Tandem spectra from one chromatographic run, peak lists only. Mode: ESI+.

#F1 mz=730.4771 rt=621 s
| 146.9825 | 6 |
| 184.0749 | 84 |
| 185.0773 | 5 |
| 211.2027 | 6 |
| 339.2943 | 5 |
| 492.6552 | 4 |
| 505.3513 | 4 |
| 523.4696 | 7 |
| 524.4811 | 5 |
| 545.4492 | 4 |
| 563.5012 | 5 |
| 577.5190 | 47 |
| 578.5174 | 14 |
| 589.5160 | 9 |
| 591.5489 | 8 |
| 669.4520 | 8 |
| 685.4255 | 5 |
| 686.4423 | 11 |
| 727.9901 | 5 |
| 728.5157 | 6 |
| 728.5369 | 7 |
| 730.4753 | 100 |

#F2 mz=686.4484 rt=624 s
| 120.9649 | 4 |
| 123.1366 | 6 |
| 184.0719 | 11 |
| 306.3251 | 6 |
| 385.1569 | 4 |
| 415.2266 | 4 |
| 544.4518 | 4 |
| 546.4813 | 11 |
| 547.5008 | 4 |
| 564.4945 | 6 |
| 582.8054 | 6 |
| 644.4529 | 8 |
| 681.0241 | 6 |
| 683.4062 | 5 |
| 683.9503 | 5 |
| 684.0219 | 7 |
| 684.5103 | 13 |
| 684.8888 | 7 |
| 686.4508 | 100 |

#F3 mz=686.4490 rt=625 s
| 120.9658 | 2 |
| 164.0118 | 3 |
| 184.0745 | 12 |
| 265.2530 | 2 |
| 279.2743 | 2 |
| 299.2594 | 4 |
| 329.0833 | 2 |
| 334.2753 | 3 |
| 339.2901 | 2 |
| 353.2957 | 2 |
| 385.1630 | 4 |
| 544.4645 | 2 |
| 544.5185 | 2 |
| 546.4865 | 6 |
| 547.4915 | 2 |
| 564.4972 | 4 |
| 641.4509 | 3 |
| 642.4528 | 2 |
| 643.4592 | 2 |
| 644.4703 | 4 |
| 684.4779 | 5 |
| 686.4474 | 100 |

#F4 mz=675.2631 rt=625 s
| 124.1339 | 8 |
| 184.0757 | 9 |
| 257.0957 | 7 |
| 280.2804 | 8 |
| 285.2432 | 7 |
| 294.3049 | 9 |
| 313.2757 | 8 |
| 325.0753 | 8 |
| 327.2612 | 6 |
| 327.8096 | 7 |
| 336.2557 | 6 |
| 364.2668 | 6 |
| 407.1418 | 65 |
| 408.1468 | 17 |
| 536.5030 | 10 |
| 537.4870 | 9 |
| 576.7294 | 6 |
| 583.7468 | 7 |
| 595.2480 | 8 |
| 598.7612 | 7 |
| 658.4317 | 8 |
| 675.2642 | 100 |

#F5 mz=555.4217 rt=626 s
| 552.8821 | 4 |
| 555.4233 | 100 |

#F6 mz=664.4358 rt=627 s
| 257.2168 | 4 |
| 299.2588 | 7 |
| 312.2838 | 5 |
| 313.2759 | 15 |
| 314.2737 | 5 |
| 315.2792 | 6 |
| 350.2469 | 12 |
| 422.2620 | 5 |
| 495.2636 | 7 |
| 496.2869 | 4 |
| 521.4849 | 6 |
| 522.4952 | 17 |
| 522.5548 | 4 |
| 523.4636 | 8 |
| 524.5012 | 22 |
| 525.5070 | 12 |
| 551.3236 | 7 |
| 607.3965 | 5 |
| 661.9598 | 5 |
| 662.4530 | 5 |
| 662.5142 | 9 |
| 664.4353 | 100 |

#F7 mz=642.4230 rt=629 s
| 485.2729 | 6 |
| 592.6865 | 7 |
| 639.3392 | 9 |
| 639.4008 | 6 |
| 640.3087 | 6 |
| 640.4127 | 5 |
| 642.4233 | 100 |

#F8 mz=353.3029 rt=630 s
| 119.0827 | 2 |
| 132.0956 | 2 |
| 136.9308 | 3 |
| 193.9671 | 2 |
| 351.2452 | 3 |
| 353.3023 | 100 |

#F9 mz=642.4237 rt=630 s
| 125.1376 | 2 |
| 199.1301 | 3 |
| 348.2162 | 3 |
| 365.2375 | 2 |
| 471.1128 | 4 |
| 473.1120 | 2 |
| 480.3296 | 3 |
| 631.9249 | 2 |
| 633.1891 | 3 |
| 639.3859 | 2 |
| 639.9316 | 2 |
| 640.4063 | 2 |
| 640.5182 | 3 |
| 642.4255 | 100 |

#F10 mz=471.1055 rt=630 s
| 116.0539 | 14 |
| 128.1422 | 6 |
| 172.1165 | 24 |
| 173.1197 | 8 |
| 184.0667 | 5 |
| 270.0242 | 4 |
| 286.0303 | 4 |
| 287.0325 | 8 |
| 315.7072 | 9 |
| 316.2110 | 6 |
| 324.7177 | 7 |
| 347.2251 | 6 |
| 433.3325 | 4 |
| 468.3767 | 11 |
| 471.1031 | 100 |

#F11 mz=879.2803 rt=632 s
| 116.0526 | 7 |
| 128.1436 | 3 |
| 172.1159 | 26 |
| 173.1176 | 3 |
| 286.0371 | 7 |
| 288.0331 | 4 |
| 471.1066 | 100 |
| 472.1074 | 22 |
| 473.1046 | 58 |
| 474.1053 | 14 |
| 475.0994 | 8 |

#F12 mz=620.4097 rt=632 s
| 221.1419 | 5 |
| 309.6861 | 4 |
| 324.7239 | 4 |
| 341.2925 | 3 |
| 603.1510 | 3 |
| 617.3889 | 5 |
| 617.4767 | 5 |
| 617.9194 | 7 |
| 618.8967 | 3 |
| 620.4080 | 100 |

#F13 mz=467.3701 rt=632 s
| 116.0556 | 37 |
| 172.1148 | 76 |
| 286.0459 | 8 |
| 315.7052 | 11 |
| 324.7167 | 9 |
| 325.2143 | 9 |
| 465.3231 | 12 |
| 467.3699 | 100 |

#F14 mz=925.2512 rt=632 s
| 128.1431 | 4 |
| 172.1161 | 37 |
| 173.1183 | 5 |
| 311.9944 | 3 |
| 313.9990 | 3 |
| 330.0117 | 5 |
| 332.0107 | 4 |
| 413.9330 | 4 |
| 453.9455 | 3 |
| 515.0797 | 40 |
| 516.0862 | 11 |
| 517.0796 | 30 |
| 518.0839 | 7 |
| 519.0759 | 7 |
| 636.1951 | 3 |
| 677.9771 | 3 |
| 678.9998 | 3 |
| 789.9927 | 6 |
| 922.0093 | 100 |
| 923.0081 | 30 |
| 923.1080 | 8 |
| 923.2544 | 3 |

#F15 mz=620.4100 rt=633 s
| 144.0751 | 1 |
| 280.2888 | 1 |
| 287.7029 | 1 |
| 328.2984 | 1 |
| 371.2135 | 1 |
| 446.3172 | 1 |
| 466.7956 | 1 |
| 520.6381 | 1 |
| 577.3264 | 1 |
| 608.6901 | 1 |
| 617.4286 | 1 |
| 617.4915 | 2 |
| 617.9177 | 2 |
| 618.4501 | 1 |
| 620.4102 | 100 |

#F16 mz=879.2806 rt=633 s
| 116.0528 | 3 |
| 128.1429 | 2 |
| 172.1158 | 19 |
| 173.1199 | 3 |
| 286.0364 | 6 |
| 288.0340 | 2 |
| 395.1670 | 2 |
| 471.1058 | 100 |
| 472.1084 | 27 |
| 473.1028 | 67 |
| 474.1047 | 11 |
| 475.0970 | 9 |

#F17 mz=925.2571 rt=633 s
| 116.0552 | 4 |
| 128.1434 | 3 |
| 172.1150 | 23 |
| 173.1241 | 4 |
| 232.0431 | 3 |
| 250.8208 | 3 |
| 313.9926 | 4 |
| 330.0160 | 3 |
| 411.9294 | 3 |
| 446.5189 | 3 |
| 515.0797 | 23 |
| 516.0848 | 11 |
| 517.0793 | 32 |
| 518.0784 | 5 |
| 519.0683 | 4 |
| 565.9638 | 3 |
| 677.9681 | 8 |
| 721.1602 | 3 |
| 789.9898 | 5 |
| 922.0108 | 100 |
| 923.0142 | 27 |
| 925.2564 | 2 |

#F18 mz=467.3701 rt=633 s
| 116.0521 | 19 |
| 128.1430 | 9 |
| 172.1150 | 54 |
| 209.1911 | 10 |
| 286.0367 | 15 |
| 315.7138 | 8 |
| 347.2234 | 7 |
| 362.8660 | 10 |
| 373.2373 | 7 |
| 413.0927 | 10 |
| 465.8020 | 11 |
| 467.3693 | 100 |

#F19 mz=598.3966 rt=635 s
| 133.0850 | 1 |
| 294.3125 | 2 |
| 296.7322 | 2 |
| 324.1472 | 2 |
| 332.8552 | 1 |
| 338.7223 | 2 |
| 485.8018 | 2 |
| 529.4300 | 1 |
| 578.4882 | 1 |
| 582.2724 | 1 |
| 591.3484 | 2 |
| 592.9722 | 1 |
| 595.3000 | 1 |
| 595.3892 | 1 |
| 595.4401 | 1 |
| 595.8913 | 2 |
| 596.3813 | 1 |
| 596.4305 | 1 |
| 598.3989 | 100 |

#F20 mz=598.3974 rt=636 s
| 127.1160 | 1 |
| 139.1113 | 1 |
| 294.3174 | 1 |
| 294.8542 | 1 |
| 298.1690 | 1 |
| 334.3444 | 1 |
| 345.2127 | 1 |
| 377.2189 | 1 |
| 388.2712 | 1 |
| 415.3626 | 1 |
| 424.3273 | 1 |
| 551.3389 | 1 |
| 569.3445 | 1 |
| 588.6026 | 1 |
| 595.3860 | 1 |
| 595.4059 | 1 |
| 595.4771 | 2 |
| 595.8856 | 1 |
| 595.9152 | 2 |
| 596.3923 | 1 |
| 596.5009 | 1 |
| 598.3965 | 100 |

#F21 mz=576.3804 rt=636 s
| 202.0138 | 8 |
| 463.8239 | 11 |
| 573.3765 | 7 |
| 573.4399 | 8 |
| 573.4895 | 5 |
| 574.3882 | 6 |
| 574.4492 | 6 |
| 576.3833 | 100 |

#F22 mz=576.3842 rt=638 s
| 292.7375 | 2 |
| 313.2808 | 2 |
| 320.3297 | 2 |
| 351.1910 | 2 |
| 414.7714 | 2 |
| 462.8095 | 2 |
| 463.2717 | 2 |
| 516.7787 | 2 |
| 522.2088 | 2 |
| 549.8738 | 2 |
| 558.7624 | 2 |
| 565.3910 | 1 |
| 573.3714 | 2 |
| 574.3900 | 2 |
| 574.4321 | 3 |
| 574.5200 | 3 |
| 574.7198 | 2 |
| 576.3856 | 100 |

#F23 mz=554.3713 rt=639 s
| 385.9748 | 7 |
| 412.7733 | 7 |
| 453.4053 | 8 |
| 551.8785 | 6 |
| 552.4596 | 7 |
| 554.3722 | 100 |

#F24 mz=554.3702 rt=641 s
| 109.0980 | 2 |
| 210.1155 | 2 |
| 265.2761 | 2 |
| 280.1485 | 1 |
| 295.1949 | 1 |
| 308.3364 | 1 |
| 322.3417 | 2 |
| 327.2842 | 2 |
| 331.2158 | 2 |
| 379.2506 | 1 |
| 394.4168 | 2 |
| 417.2584 | 2 |
| 444.8204 | 1 |
| 462.7986 | 1 |
| 478.3154 | 1 |
| 506.8445 | 1 |
| 508.8271 | 3 |
| 529.8401 | 2 |
| 535.8261 | 2 |
| 551.3577 | 1 |
| 551.8726 | 1 |
| 554.3713 | 100 |

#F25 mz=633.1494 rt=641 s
| 126.0512 | 7 |
| 341.3394 | 7 |
| 461.8181 | 7 |
| 493.4225 | 9 |
| 494.5070 | 4 |
| 498.8009 | 7 |
| 606.8812 | 7 |
| 631.4376 | 8 |
| 633.1492 | 100 |

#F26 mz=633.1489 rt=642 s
| 123.1174 | 6 |
| 135.1173 | 11 |
| 138.0509 | 5 |
| 170.9952 | 5 |
| 264.2700 | 9 |
| 285.2546 | 7 |
| 299.8994 | 8 |
| 302.0540 | 6 |
| 329.2281 | 5 |
| 387.2929 | 9 |
| 422.2169 | 7 |
| 476.4944 | 5 |
| 493.4300 | 13 |
| 494.4878 | 12 |
| 495.5019 | 18 |
| 545.4012 | 8 |
| 598.4075 | 9 |
| 629.5170 | 7 |
| 631.3938 | 6 |
| 631.4693 | 7 |
| 631.5315 | 6 |
| 633.1492 | 100 |

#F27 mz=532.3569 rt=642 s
| 373.2434 | 5 |
| 388.3244 | 6 |
| 521.8597 | 4 |
| 529.8787 | 6 |
| 530.3925 | 5 |
| 532.3582 | 100 |

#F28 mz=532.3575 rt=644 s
| 175.0735 | 2 |
| 223.1302 | 2 |
| 240.9176 | 3 |
| 323.2146 | 2 |
| 329.2419 | 4 |
| 356.0487 | 3 |
| 388.3156 | 4 |
| 389.3280 | 2 |
| 465.3822 | 2 |
| 471.1693 | 2 |
| 491.3252 | 2 |
| 516.4562 | 3 |
| 521.3723 | 3 |
| 529.3357 | 2 |
| 529.3721 | 2 |
| 529.4093 | 3 |
| 529.8536 | 2 |
| 530.3874 | 2 |
| 532.3582 | 100 |

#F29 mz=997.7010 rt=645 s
| 329.2624 | 7 |
| 366.1545 | 8 |
| 552.3303 | 8 |
| 994.6755 | 5 |
| 997.6986 | 100 |

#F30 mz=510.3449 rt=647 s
| 133.0815 | 4 |
| 166.0905 | 4 |
| 218.1940 | 3 |
| 226.9393 | 2 |
| 240.1086 | 4 |
| 290.8898 | 3 |
| 306.2834 | 3 |
| 341.2464 | 2 |
| 382.8316 | 4 |
| 387.2771 | 3 |
| 451.2022 | 2 |
| 468.2958 | 3 |
| 469.3751 | 4 |
| 473.1003 | 2 |
| 476.9318 | 3 |
| 487.3818 | 2 |
| 499.3651 | 3 |
| 507.2786 | 2 |
| 507.3732 | 5 |
| 508.3692 | 11 |
| 508.5850 | 21 |
| 510.3447 | 100 |

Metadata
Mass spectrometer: maXis
Study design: Subgingival and supragingival biofilms from adults with chronic periodontitis were sampled before and after a sodium hypochlorite or water rinse. Metabolite profiles were measured by LC-MS/MS and related to pocket depth and treatment over three visits.
Method: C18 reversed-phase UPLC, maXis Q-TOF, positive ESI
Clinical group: chronic periodontitis
Time: day 14 (visit 2)
Project: Periodontitis
